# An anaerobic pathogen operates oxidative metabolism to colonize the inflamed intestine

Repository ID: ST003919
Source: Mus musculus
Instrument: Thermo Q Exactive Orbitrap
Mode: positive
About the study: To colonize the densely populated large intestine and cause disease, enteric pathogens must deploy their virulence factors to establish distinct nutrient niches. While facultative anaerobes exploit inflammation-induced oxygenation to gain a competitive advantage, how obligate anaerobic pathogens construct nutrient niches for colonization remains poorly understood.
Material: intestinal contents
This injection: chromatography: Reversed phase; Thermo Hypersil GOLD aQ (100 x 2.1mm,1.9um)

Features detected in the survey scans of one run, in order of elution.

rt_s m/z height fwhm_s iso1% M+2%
68 383.229 4.4e6 2 18 -
68 136.062 1.9e6 2 - -
68 241.130 1.8e6 3 - -
68 158.093 1.7e6 3 22 -
68 294.118 1.4e6 5 - -
68 344.155 1.4e6 4 - -
68 330.140 1.2e6 6 - -
68 187.624 1.2e6 4 - -
68 180.077 9.9e5 2 - -
68 269.136 9.8e5 2 - -
68 338.182 9.4e5 3 - -
68 374.240 8.8e5 3 - -
68 194.632 7.7e5 6 - -
68 184.072 8.1e6 3 7 -
68 277.103 4.6e6 4 13 -
68 285.108 2.9e6 3 13 -
68 259.104 2.8e6 4 12 -
68 305.134 2.7e6 6 15 -
68 168.033 1.1e6 3 - -
68 269.161 1.0e6 3 - -
68 278.123 8.4e5 5 - -
68 174.076 6.9e6 4 8 -
68 245.077 4.4e6 3 10 -
68 187.108 3.4e6 2 - -
68 212.103 3.1e6 6 11 -
68 184.061 2.5e6 4 - -
68 312.083 1.1e6 2 - -
68 125.071 1.1e6 4 - -
68 95.061 9.4e5 3 - -
68 231.170 7.9e5 2 - -
68 296.099 1.8e6 3 - -
68 158.081 1.2e6 8 - -
68 360.104 1.1e6 4 - -
69 307.150 6.3e6 3 16 -
69 123.055 2.4e6 2 - -
69 233.113 2.2e6 5 - -
69 252.171 2.0e6 2 - -
69 231.098 1.2e6 4 - -
69 172.097 1.1e6 3 - -
69 260.197 7.2e6 4 13 -
69 130.602 5.7e6 4 - -
69 174.087 4.1e6 2 - -
69 206.102 3.7e6 7 10 -
69 264.071 3.6e6 4 10 -
69 246.181 3.4e6 3 11 -
69 332.156 3.1e6 3 12 -
69 217.130 2.9e6 2 - -
69 173.129 1.7e6 2 - -
69 222.087 1.5e6 3 - -
69 333.140 9.9e5 3 27 -
69 432.172 9.0e5 7 - -
69 368.155 9.0e5 3 - -
69 217.155 7.8e5 2 - -
69 277.139 5.8e6 2 12 -
69 284.099 2.6e6 2 - -
69 246.145 2.6e6 2 - -
69 102.091 2.4e6 3 - -
69 348.176 2.0e6 3 18 -
69 331.125 1.2e6 3 - -
69 175.071 1.1e6 3 - -
69 306.130 1.0e6 6 - -
69 229.118 9.8e5 7 - -
70 175.119 3.2e6 2 - -
70 105.068 1.1e6 2 - -
70 121.040 1.1e6 2 - -
70 360.176 9.4e5 2 - -
70 186.087 8.5e6 3 7 -
70 260.161 6.1e6 2 11 -
70 288.203 4.7e6 2 13 -
70 264.108 3.8e6 3 12 -
70 144.605 3.8e6 2 - -
70 386.166 3.3e6 4 13 10
70 255.134 3.2e6 2 16 -
70 331.161 2.3e6 4 15 -
70 275.124 1.7e6 3 - -
70 86.097 1.4e6 4 - -
70 385.124 1.3e6 2 - -
70 166.121 1.2e6 2 - -
70 232.129 1.2e6 2 - -
70 261.145 1.1e6 3 - -
70 188.116 9.9e5 3 - -
70 347.156 8.4e5 3 - -
70 201.627 8.2e5 2 - -
70 202.107 8.1e5 4 - -
70 274.103 5.0e6 2 11 -
70 219.134 4.0e6 2 9 -
70 168.066 3.7e6 3 9 -
70 290.135 2.2e6 3 12 -
70 203.139 1.9e6 2 - -
70 186.113 1.6e6 2 - -
70 338.075 1.5e6 2 - -
70 224.139 1.4e6 3 - -
70 359.192 1.3e6 2 - -
70 238.092 1.3e6 3 - -
70 274.187 1.1e6 2 - -
70 345.177 1.1e6 3 - -
70 195.124 9.4e5 2 - -
70 302.098 8.6e5 6 - -
70 156.066 5.0e6 3 9 -
70 130.098 4.9e6 2 - -
70 155.082 4.4e6 2 7 -
70 204.123 3.9e6 3 10 -
70 301.151 3.8e6 3 15 -
70 173.092 2.1e6 2 - -
70 230.114 2.0e6 3 - -
70 190.119 1.8e6 2 - -
70 302.135 1.5e6 3 - -
70 273.119 1.3e6 3 - -
70 180.100 1.2e6 2 - -
70 334.124 1.2e6 3 - -
70 128.082 1.1e6 3 - -
70 318.130 8.8e5 6 - -
71 145.134 4.9e6 2 8 -
71 144.102 8.8e5 4 - -
71 119.090 6.7e6 2 8 -
71 125.130 1.6e6 2 - -
71 280.139 9.7e5 3 - -
71 335.181 7.8e5 3 - -
71 247.129 3.8e6 3 12 -
71 323.181 1.3e6 3 - -
71 231.134 1.1e6 3 - -
72 190.107 5.5e6 5 - -
72 356.155 2.7e6 8 18 13
72 170.081 2.0e6 8 - -
72 246.061 9.2e5 5 - -
72 218.102 9.1e5 5 - -
72 215.139 1.1e6 3 - -
72 256.093 2.8e6 2 12 -
72 113.964 9.1e5 16 - -
73 188.092 5.1e6 6 - -
73 113.034 3.1e6 4 - -
73 254.125 1.0e6 5 17 -
74 274.092 1.1e6 6 - -
75 259.129 4.0e6 3 11 -
75 168.066 3.3e6 4 - -
75 176.055 1.1e6 3 - -
76 146.093 4.3e6 2 - -
76 148.061 2.3e6 6 - -
76 150.055 1.5e6 11 10 -
76 230.186 8.5e5 6 16 -
77 153.041 1.2e6 3 - -
77 160.061 6.8e6 3 6 -
77 168.066 3.8e6 4 - -
78 146.118 2.5e6 4 9 -
78 231.098 9.0e5 4 13 -
78 289.139 9.1e5 4 16 -
79 303.119 6.5e6 3 12 -
79 133.032 1.7e6 3 5 5
79 80.131 1.7e6 3 - -
79 98.512 1.0e6 13 - -
81 258.109 1.6e6 6 12 -
81 141.959 8.6e5 13 - -
82 304.150 7.6e6 3 12 1
82 155.082 4.5e6 2 8 -
82 274.103 2.1e6 3 11 -
82 105.068 3.2e6 2 - -
82 192.620 1.1e6 1 - -
83 365.139 2.4e6 2 15 -
83 128.071 1.3e6 4 - -
83 156.066 8.0e6 1 12 -
83 145.134 3.5e6 1 - -
83 190.119 2.4e6 2 8 -
83 356.155 1.3e6 3 - -
83 259.104 1.1e6 2 - -
83 288.203 7.3e6 2 11 -
83 264.134 2.6e6 2 14 -
83 173.129 2.0e6 2 - -
83 385.124 1.2e6 2 16 -
84 144.605 6.4e6 2 - -
84 175.119 4.4e6 2 - -
84 272.658 1.1e6 3 - -
84 194.632 5.4e6 2 - -
84 288.659 4.8e6 2 23 -
84 130.086 4.4e6 2 - -
84 188.116 3.8e6 2 22 -
84 180.100 3.0e6 2 - -
84 86.097 2.2e6 2 - -
84 146.093 2.2e6 2 - -
84 273.084 2.1e6 2 - -
84 186.118 1.8e6 2 - -
84 138.043 1.7e6 2 - -
84 196.796 1.5e6 2 - -
84 290.135 1.5e6 3 - -
84 294.677 1.2e6 2 - -
84 171.149 1.1e6 2 - -
84 215.093 9.0e5 2 - -
84 239.620 8.7e5 2 - -
84 198.076 8.1e5 2 - -
84 247.129 6.4e6 2 14 -
84 188.092 5.7e6 2 10 -
84 190.108 5.7e6 2 12 -
84 195.124 5.5e6 2 16 -
84 159.113 5.3e6 2 15 -
84 174.118 5.2e6 2 17 -
84 187.624 3.7e6 2 14 -
84 302.135 3.5e6 2 14 -
84 331.161 2.6e6 2 - -
84 294.690 2.5e6 2 21 -
84 256.093 2.5e6 2 - -
84 359.192 2.3e6 2 17 -
84 296.099 2.3e6 2 - -
84 345.177 2.3e6 2 - -
84 201.627 2.2e6 2 - -
84 202.119 1.9e6 2 20 -
84 187.132 1.8e6 2 - -
84 187.108 1.8e6 2 - -
84 338.075 1.6e6 2 - -
84 174.113 1.6e6 2 - -
84 126.055 1.6e6 2 - -
84 168.066 1.6e6 2 - -
84 154.098 1.5e6 2 - -
84 364.198 1.4e6 2 - -
84 210.062 1.3e6 2 - -
84 171.113 1.3e6 2 - -
84 203.139 1.2e6 2 - -
84 294.118 1.1e6 2 - -
84 212.092 1.1e6 2 - -
84 286.140 1.1e6 2 - -
84 202.597 1.1e6 2 - -
84 231.184 1.0e6 2 - -
84 276.155 9.9e5 2 - -
84 224.139 9.7e5 2 - -
84 181.628 9.7e5 2 - -
84 223.634 9.3e5 2 - -
84 267.150 9.2e5 2 - -
84 226.071 8.8e5 2 - -
84 202.611 8.8e5 2 - -
84 242.114 8.3e5 2 - -
84 252.145 8.1e5 2 - -
84 298.115 8.1e5 2 - -
84 316.150 7.9e5 2 - -
84 262.140 7.9e5 3 - -
84 189.124 8.6e6 2 8 -
84 204.134 8.6e6 3 8 -
84 259.129 7.5e6 2 11 -
84 160.061 7.0e6 2 6 -
84 153.041 6.8e6 2 6 -
84 173.140 6.6e6 2 9 -
84 140.034 5.2e6 2 10 -
84 104.053 4.3e6 2 - -
84 347.229 4.0e6 2 20 -
84 254.088 4.0e6 2 12 -
84 317.218 3.9e6 2 15 -
84 374.240 3.9e6 2 15 -
84 231.098 3.8e6 2 11 -
84 388.255 3.1e6 2 18 -
84 215.139 3.1e6 3 15 -
84 345.141 3.0e6 2 23 -
84 286.097 2.9e6 1 - -
84 389.239 2.7e6 2 23 14
84 143.118 2.6e6 2 - -
84 200.103 2.6e6 4 - -
84 168.113 2.6e6 2 - -
84 260.197 2.5e6 3 - -
84 175.108 2.5e6 2 - -
84 315.166 2.5e6 2 - -
84 285.156 2.4e6 2 - -
84 375.224 2.3e6 2 - -
84 112.039 2.0e6 2 - -
84 247.125 2.0e6 2 - -
84 273.119 2.0e6 2 - -
84 256.129 1.9e6 2 - -
84 331.125 1.8e6 2 - -
84 309.075 1.8e6 2 - -
84 404.214 1.7e6 2 - -
84 258.145 1.6e6 2 - -
84 147.113 1.5e6 2 - -
84 439.157 1.5e6 2 - -
84 240.098 1.4e6 2 - -
84 310.176 1.4e6 3 - -
84 343.161 1.4e6 2 - -
84 231.134 1.3e6 2 - -
84 244.129 1.3e6 2 - -
84 272.124 1.3e6 2 - -
84 160.108 1.2e6 2 - -
84 157.134 1.2e6 2 - -
84 260.124 1.2e6 2 - -
84 243.145 1.2e6 2 - -
84 126.091 1.2e6 2 - -
84 356.193 1.1e6 2 - -
84 227.139 1.1e6 3 - -
84 217.118 1.1e6 4 - -
84 274.092 1.1e6 3 - -
84 102.055 1.1e6 2 - -
84 252.171 1.0e6 3 - -
84 327.130 1.0e6 2 - -
84 216.627 1.0e6 2 - -
84 238.094 1.0e6 2 - -
84 348.140 9.6e5 2 - -
84 576.310 9.4e5 2 - -
84 238.147 9.3e5 2 - -
84 315.155 9.2e5 2 - -
84 361.139 9.1e5 2 - -
84 357.140 9.1e5 2 - -
84 198.087 9.1e5 2 - -
84 333.177 9.0e5 2 - -
84 254.114 9.0e5 3 - -
84 318.130 9.0e5 2 - -
84 277.140 8.9e5 2 - -
84 274.140 8.8e5 2 - -
84 132.102 8.7e5 2 - -
84 273.174 8.6e5 2 - -
84 314.092 8.5e5 2 - -
84 378.081 8.4e5 2 - -
84 151.058 8.4e5 2 - -
84 218.150 8.3e5 2 - -
84 292.150 8.0e5 3 - -
84 384.188 7.9e5 2 - -
84 416.178 7.8e5 2 - -
84 201.124 7.7e5 2 - -
84 326.182 7.6e5 1 - -
85 491.247 8.9e6 2 23 9
85 166.121 8.4e6 3 18 -
85 245.077 5.6e6 2 9 -
85 331.234 4.6e6 3 15 -
85 362.086 4.1e6 2 13 -
85 312.111 2.2e6 4 26 -
85 144.102 2.2e6 2 - -
85 359.156 2.0e6 3 - -
85 233.113 1.5e6 2 26 -
85 176.056 1.5e6 3 - -
85 352.173 1.4e6 2 - -
85 288.119 1.3e6 2 - -
85 209.126 1.2e6 3 - -
85 266.089 1.1e6 2 - -
85 235.119 1.1e6 2 - -
85 297.145 9.5e5 2 - -
85 402.246 9.2e5 2 - -
85 195.133 9.0e5 2 - -
85 140.082 8.2e5 2 - -
85 370.197 8.1e5 2 - -
85 273.156 8.0e5 3 - -
85 361.244 2.8e6 3 15 -
85 283.140 1.3e6 3 - -
85 572.231 7.9e5 3 - -
85 181.126 5.1e6 3 - -
85 458.188 4.1e6 3 17 -
86 515.210 1.1e6 3 - -
86 173.116 3.6e6 2 16 -
86 283.129 2.6e6 3 - -
86 170.081 2.5e6 3 - -
86 208.064 1.6e6 3 - -
86 208.635 1.5e6 2 - -
86 345.225 1.4e6 2 - -
86 154.050 1.3e6 2 - -
86 300.119 1.1e6 3 - -
86 232.141 8.8e5 2 - -
86 184.061 6.4e6 2 10 -
86 158.093 3.7e6 2 7 -
86 246.145 2.2e6 4 12 -
86 162.095 1.5e6 2 - -
86 86.035 1.2e6 2 - -
86 188.056 9.0e5 2 - -
86 119.065 8.4e5 2 - -
86 264.098 8.2e5 2 - -
86 268.093 8.6e6 2 11 -
86 215.103 3.4e6 3 10 -
86 238.155 2.6e6 2 - -
86 317.191 7.8e5 2 - -
87 346.091 2.1e6 2 15 -
87 541.273 1.6e6 2 25 -
87 174.076 1.3e6 3 - -
87 264.054 7.7e5 2 - -
87 186.124 2.2e6 2 9 77
87 136.062 2.0e6 2 - -
87 183.095 1.1e6 2 17 -
87 213.124 4.2e6 3 13 -
87 269.101 8.0e5 2 - -
87 291.155 3.2e6 3 13 -
87 365.182 1.5e6 3 23 -
87 267.145 1.4e6 3 18 -
87 309.167 1.3e6 3 12 -
87 375.235 1.3e6 2 - -
87 156.077 1.3e6 3 - -
87 245.161 1.2e6 2 - -
87 216.098 8.6e5 3 - -
88 184.108 9.1e5 3 - -
88 222.080 8.0e5 3 - -
88 159.113 1.9e6 2 20 -
88 317.218 1.9e6 2 14 -
88 195.129 1.7e6 2 17 -
88 189.115 1.7e6 2 18 -
88 180.124 4.6e6 2 16 -
88 219.134 2.9e6 2 9 -
88 346.125 2.0e6 6 16 -
88 147.594 2.0e6 1 - -
88 201.627 1.4e6 2 18 -
88 162.076 1.2e6 6 - -
88 160.108 1.1e6 2 - -
88 227.103 1.0e6 2 - -
88 389.250 8.9e5 3 - -
88 164.074 8.3e5 2 - -
88 259.140 7.7e5 2 - -
88 136.076 5.7e6 1 - -
88 243.637 1.9e6 2 22 -
88 341.146 1.9e6 3 19 -
88 203.139 1.7e6 3 9 -
88 402.246 1.2e6 2 - -
88 305.134 1.1e6 3 - -
88 112.076 8.8e5 2 - -
